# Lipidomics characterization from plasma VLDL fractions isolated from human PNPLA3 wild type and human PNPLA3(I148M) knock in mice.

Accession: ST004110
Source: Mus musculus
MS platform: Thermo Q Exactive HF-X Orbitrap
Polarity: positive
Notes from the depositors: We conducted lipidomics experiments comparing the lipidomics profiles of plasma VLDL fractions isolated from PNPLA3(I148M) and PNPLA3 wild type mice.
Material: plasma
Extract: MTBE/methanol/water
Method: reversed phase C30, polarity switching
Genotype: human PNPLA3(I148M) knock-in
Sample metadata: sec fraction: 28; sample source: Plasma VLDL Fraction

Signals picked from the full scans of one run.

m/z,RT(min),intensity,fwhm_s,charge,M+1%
949.8551,22.12,5.9e5,6,1,63
883.7738,22.12,5.4e5,5,1,82
729.6565,22.12,3.5e5,15,-,-
260.1354,22.12,3.0e5,16,-,-
406.3295,22.12,2.8e5,11,-,-
993.0687,22.12,2.5e5,10,-,-
226.0993,22.12,2.5e5,13,-,-
775.6714,22.12,2.4e5,5,-,-
1007.8675,22.12,2.3e5,12,-,-
255.2180,22.12,1.9e5,10,-,-
469.3936,22.12,1.8e5,13,-,-
409.2550,22.13,3.8e5,13,-,-
214.1299,22.13,2.8e5,14,-,-
283.2246,22.13,2.4e5,12,-,-
207.0854,22.13,2.3e5,9,-,-
551.2411,22.13,2.2e5,12,-,-
981.8619,22.13,1.9e5,6,-,-
261.1098,22.14,5.1e5,13,-,-
253.1273,22.14,4.2e5,18,-,-
317.1569,22.14,3.1e5,14,-,-
277.1406,22.14,2.9e5,13,-,-
269.0647,22.14,2.9e5,15,-,-
223.1175,22.14,2.4e5,14,-,-
285.1674,22.14,2.3e5,15,-,-
344.1763,22.14,2.2e5,10,-,-
217.1198,22.14,2.1e5,6,-,-
965.0364,22.14,2.1e5,11,-,-
989.8686,22.14,2.1e5,4,-,-
729.7602,22.14,2.0e5,11,-,-
1001.8896,22.14,1.9e5,4,-,-
725.6089,22.16,6.6e5,15,-,-
215.1140,22.16,4.5e5,19,-,-
371.2769,22.16,4.5e5,14,-,-
253.1408,22.16,4.0e5,16,-,-
413.2665,22.16,3.2e5,11,-,-
752.5215,22.16,3.1e5,12,-,-
760.6679,22.16,3.0e5,15,-,-
337.1046,22.16,3.0e5,11,-,-
215.0791,22.16,2.8e5,11,-,-
275.1237,22.16,2.8e5,11,-,-
679.5754,22.16,2.7e5,10,1,51
255.0854,22.16,2.6e5,11,-,-
556.4425,22.16,2.5e5,15,-,-
299.1099,22.16,2.1e5,11,-,-
246.1202,22.16,2.1e5,14,-,-
210.0986,22.16,2.0e5,13,-,-
266.1728,22.16,1.9e5,7,-,-
279.1444,22.16,1.9e5,6,-,-
230.1241,22.16,1.9e5,13,-,-
251.1116,22.17,4.6e5,15,-,-
1006.8616,22.17,4.5e5,17,-,-
355.2818,22.17,4.4e5,11,-,-
310.2352,22.17,3.7e5,11,-,-
1043.0298,22.17,3.0e5,11,-,-
213.1098,22.17,2.8e5,10,-,-
748.5258,22.17,2.7e5,12,-,-
923.8401,22.17,2.7e5,3,-,-
785.6886,22.17,2.5e5,13,-,-
517.2567,22.17,2.5e5,13,-,-
730.6533,22.17,2.5e5,10,-,-
875.7563,22.17,2.5e5,11,-,-
1021.1005,22.17,2.4e5,11,-,-
859.7620,22.17,2.3e5,12,-,-
675.6079,22.19,8.7e5,7,1,62
408.3087,22.19,8.6e5,12,1,28
285.1309,22.19,6.6e5,13,-,-
255.1062,22.19,6.6e5,12,-,-
250.1778,22.19,6.0e5,11,-,-
237.0959,22.19,4.3e5,16,-,-
215.1255,22.19,4.1e5,11,-,-
376.3186,22.19,3.7e5,12,-,-
350.2667,22.19,2.7e5,10,-,-
392.3136,22.19,2.6e5,11,-,-
204.1174,22.19,2.6e5,14,-,-
241.1296,22.19,2.4e5,12,-,-
688.6378,22.19,2.4e5,14,-,-
725.6881,22.19,1.9e5,12,-,-
237.1338,22.19,1.9e5,12,-,-
340.3322,22.19,1.7e5,8,-,-
343.1727,22.20,1.1e6,13,-,-
371.3686,22.20,8.5e5,5,1,33
374.3030,22.20,2.9e5,11,-,-
227.1003,22.20,2.7e5,11,-,-
432.2384,22.20,2.1e5,11,-,-
771.6735,22.20,1.9e5,5,-,-
770.6923,22.20,1.9e5,7,-,-
211.1330,22.22,4.7e5,16,-,-
546.2855,22.22,3.8e5,15,-,-
277.2386,22.22,3.8e5,18,-,-
962.8546,22.22,3.5e5,4,-,-
393.3330,22.22,3.4e5,15,-,-
438.2279,22.22,2.4e5,13,-,-
892.8337,22.22,2.4e5,6,-,-
315.1777,22.22,2.2e5,13,-,-
249.1551,22.22,2.2e5,8,-,-
773.7868,22.22,2.0e5,13,-,-
937.0051,22.22,1.8e5,8,-,-
876.7597,22.22,1.7e5,5,-,-
912.8364,22.23,5.5e5,9,1,76
395.3677,22.23,5.3e5,4,-,-
918.8490,22.23,3.3e5,6,1,78
786.6858,22.23,3.0e5,13,-,-
697.5896,22.23,2.4e5,5,-,-
259.1402,22.23,2.4e5,13,-,-
323.1454,22.23,2.1e5,12,-,-
231.1592,22.25,4.7e5,16,-,-
261.2425,22.25,3.8e5,6,-,-
512.3013,22.25,3.4e5,14,-,-
279.1588,22.25,3.1e5,5,-,-
288.2533,22.25,3.1e5,13,-,-
591.5653,22.25,2.7e5,7,-,-
313.9962,22.25,2.6e5,14,-,-
269.1605,22.25,2.1e5,6,-,-
595.5233,22.25,2.1e5,12,-,-
227.1868,22.25,1.9e5,11,-,-
992.9231,22.26,5.6e5,4,-,-
991.9211,22.26,5.1e5,4,-,-
338.2174,22.26,4.5e5,4,-,-
227.2118,22.26,4.0e5,18,-,-
339.0515,22.26,3.5e5,15,-,-
683.6090,22.28,9.0e5,57,-,-
862.8235,22.28,8.8e5,4,-,-
380.3372,22.28,8.1e5,365,-,-
419.3156,22.28,4.4e5,13,-,-
268.0144,22.29,6.3e5,338,-,-
201.1597,22.29,3.4e5,18,-,-
249.2576,22.31,9.6e5,6,-,-
299.2731,22.31,9.4e5,7,-,-
234.2298,22.31,8.1e5,5,-,-
255.2105,22.31,7.7e5,6,-,-
271.2417,22.31,7.2e5,5,-,-
722.6441,22.31,6.1e5,5,-,-
645.6664,22.31,6.1e5,5,-,-
241.1951,22.31,5.5e5,6,-,-
886.8220,22.31,4.3e5,4,-,-
703.6575,22.31,4.1e5,7,-,-
202.1381,22.31,3.5e5,9,-,-
204.1828,22.32,9.9e5,6,-,-
207.2108,22.32,8.6e5,6,-,-
333.1877,22.32,6.4e5,9,-,-
231.2106,22.32,5.2e5,6,-,-
964.9114,22.32,3.8e5,14,-,-
235.2420,22.33,1.1e6,6,-,-
666.9330,22.33,6.8e5,5,-,-
367.3363,22.33,6.7e5,6,-,-
306.2720,22.33,6.2e5,34,-,-
439.3826,22.33,6.1e5,189,-,-
314.2921,22.33,6.0e5,6,-,-
411.3513,22.33,5.9e5,183,-,-
686.6568,22.33,4.9e5,10,-,-
713.6559,22.33,4.7e5,13,-,-
370.4850,22.33,4.4e5,5,-,-
301.2888,22.33,4.2e5,5,-,-
477.4779,22.33,3.8e5,17,-,-
836.8071,22.35,1.1e6,6,1,75
664.4576,22.35,1.1e6,12,-,-
327.3042,22.35,1.0e6,6,-,-
673.5811,22.35,7.3e5,9,-,-
424.3634,22.36,1.1e6,342,1,37
224.9313,22.36,7.0e5,5,-,-
239.1274,22.36,6.7e5,21,-,-
209.1537,22.36,5.5e5,9,-,-
684.6126,22.36,3.9e5,36,-,-
691.6226,22.38,6.4e5,7,-,-
354.3367,22.38,5.2e5,16,-,-
723.5108,22.38,4.3e5,13,-,-
512.4163,22.38,3.8e5,179,-,-
505.5095,22.38,3.4e5,33,-,-
724.5158,22.38,3.3e5,3,-,-
697.5899,22.39,8.2e5,6,-,-
336.3259,22.39,4.6e5,56,-,-
290.2689,22.39,4.5e5,50,-,-
261.2424,22.39,4.4e5,8,-,-
521.5056,22.39,4.4e5,152,-,-
963.9072,22.39,4.4e5,100,-,-
351.3298,22.39,3.0e5,21,-,-
446.3418,22.39,2.8e5,5,-,-
212.1395,22.39,2.1e5,13,-,-
967.8814,22.41,7.2e5,44,-,-
810.7913,22.41,6.6e5,4,-,-
293.2335,22.41,6.5e5,109,-,-
270.2428,22.41,5.8e5,54,-,-
304.2495,22.41,5.5e5,201,-,-
294.1552,22.41,3.8e5,6,-,-
645.6658,22.41,3.7e5,4,-,-
219.0863,22.41,3.6e5,6,-,-
866.8170,22.41,3.4e5,3,-,-
673.6976,22.41,3.1e5,33,-,-
420.3321,22.41,3.0e5,10,-,-
253.1910,22.41,2.7e5,6,-,-
291.2539,22.41,2.3e5,17,-,-
658.5107,22.41,2.3e5,21,-,-
589.6037,22.41,1.9e5,6,-,-
222.1715,22.41,1.8e5,8,-,-
257.1245,22.42,4.7e5,200,-,-
248.1242,22.42,2.3e5,26,-,-
313.9963,22.42,2.0e5,22,-,-
746.6593,22.44,3.0e5,21,-,-
248.1354,22.44,2.8e5,174,-,-
990.8840,22.44,2.7e5,3,-,-
